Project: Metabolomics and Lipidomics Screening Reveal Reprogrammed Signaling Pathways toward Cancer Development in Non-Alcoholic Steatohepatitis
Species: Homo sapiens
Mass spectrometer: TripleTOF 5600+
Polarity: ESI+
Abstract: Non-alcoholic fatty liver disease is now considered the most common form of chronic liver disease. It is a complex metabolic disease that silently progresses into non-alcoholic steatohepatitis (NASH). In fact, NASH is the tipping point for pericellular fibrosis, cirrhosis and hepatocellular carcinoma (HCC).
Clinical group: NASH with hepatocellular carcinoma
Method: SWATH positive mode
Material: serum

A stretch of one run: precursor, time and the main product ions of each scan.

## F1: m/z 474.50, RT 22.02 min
m/z 223.1694 | 100; 377.3417 | 42; 395.3514 | 52; 415.3557 | 38; 417.3702 | 44; 429.3423 | 41; 431.3564 | 56; 433.3664 | 43; 447.3481 | 70; 449.3622 | 48; 463.3597 | 38; 465.3640 | 39; 467.3769 | 37; 469.3318 | 59.

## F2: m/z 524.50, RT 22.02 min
m/z 281.2487 | 30; 391.3569 | 32; 467.3896 | 26; 485.3991 | 34; 501.3935 | 54; 503.4092 | 100; 504.4133 | 45; 505.3310 | 33; 507.3460 | 29; 515.3755 | 30; 517.3873 | 36; 519.4020 | 42; 521.4193 | 90; 522.4231 | 48.

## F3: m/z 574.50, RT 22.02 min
m/z 521.4208 | 33; 539.4311 | 19; 550.6277 | 38; 551.3696 | 75; 552.3756 | 36; 553.3850 | 59; 554.3904 | 27; 555.3824 | 25; 557.3633 | 44; 559.3832 | 65; 560.3890 | 28; 561.4100 | 100; 562.4141 | 38; 563.4234 | 27.

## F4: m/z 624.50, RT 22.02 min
m/z 575.4671 | 51; 591.4631 | 52; 601.3906 | 70; 603.4138 | 100; 604.4176 | 47; 605.4229 | 97; 606.4133 | 51; 607.4512 | 80; 609.4642 | 58; 610.1841 | 48; 613.4459 | 59; 615.4612 | 80; 619.4218 | 75; 621.4138 | 71.

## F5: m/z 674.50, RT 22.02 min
m/z 184.0722 | 27; 650.4444 | 37; 651.4577 | 100; 652.4590 | 53; 653.4504 | 35; 659.4210 | 41; 661.4189 | 47; 663.4409 | 97; 664.4487 | 55; 665.4413 | 56; 666.4470 | 25; 669.4005 | 28; 671.4183 | 30; 672.5212 | 36.

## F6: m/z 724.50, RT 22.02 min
m/z 184.0729 | 100; 701.4089 | 21; 701.5573 | 67; 702.5554 | 36; 703.4429 | 18; 703.5710 | 40; 704.5662 | 23; 705.4660 | 18; 707.4702 | 14; 709.4644 | 12; 715.4673 | 17; 716.5379 | 32; 717.5484 | 16; 718.4934 | 12.

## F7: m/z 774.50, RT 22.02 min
m/z 184.0731 | 65; 708.4739 | 27; 751.5703 | 36; 753.5150 | 45; 755.5305 | 34; 756.5457 | 46; 757.5516 | 48; 759.5414 | 24; 760.5789 | 33; 761.5719 | 28; 765.5057 | 27; 767.5457 | 100; 768.5421 | 70; 769.5326 | 41.

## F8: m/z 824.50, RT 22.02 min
m/z 575.5017 | 47; 801.5520 | 55; 802.5356 | 42; 803.5388 | 62; 804.5838 | 71; 806.5639 | 54; 807.5513 | 48; 811.5152 | 72; 813.5525 | 53; 814.5336 | 63; 815.5476 | 66; 818.5152 | 100; 819.5234 | 82; 820.5139 | 54.

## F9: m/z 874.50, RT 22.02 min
m/z 575.5059 | 100; 576.5048 | 45; 599.5073 | 75; 601.5157 | 57; 603.5369 | 88; 604.5356 | 44; 851.5460 | 70; 853.5518 | 77; 855.5397 | 53; 857.5284 | 76; 859.5357 | 57; 870.6036 | 72; 871.5865 | 56; 874.4881 | 78.

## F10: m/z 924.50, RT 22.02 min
m/z 625.5139 | 25; 627.5265 | 63; 900.5317 | 22; 901.5132 | 100; 902.5109 | 63; 903.5240 | 31; 909.5436 | 63; 911.4326 | 22; 912.4532 | 25; 913.4706 | 23; 914.6378 | 37; 915.6059 | 29; 921.4794 | 21; 924.5032 | 27.

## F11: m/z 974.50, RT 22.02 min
m/z 507.2847 | 84; 523.2621 | 100; 524.2576 | 47; 525.2695 | 43; 531.3144 | 51; 545.2413 | 52; 953.6194 | 65; 954.6227 | 60; 957.6343 | 69; 958.6621 | 55; 960.6944 | 49; 963.4673 | 80; 965.4922 | 48; 971.6108 | 45.

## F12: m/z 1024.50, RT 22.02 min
m/z 505.3408 | 62; 535.3987 | 61; 537.4153 | 63; 539.4328 | 64; 551.3699 | 100; 559.3761 | 63; 561.4096 | 87; 562.4077 | 67; 571.3315 | 62; 575.3764 | 65; 577.3848 | 69; 579.4058 | 67; 581.3499 | 59; 1011.6843 | 70.
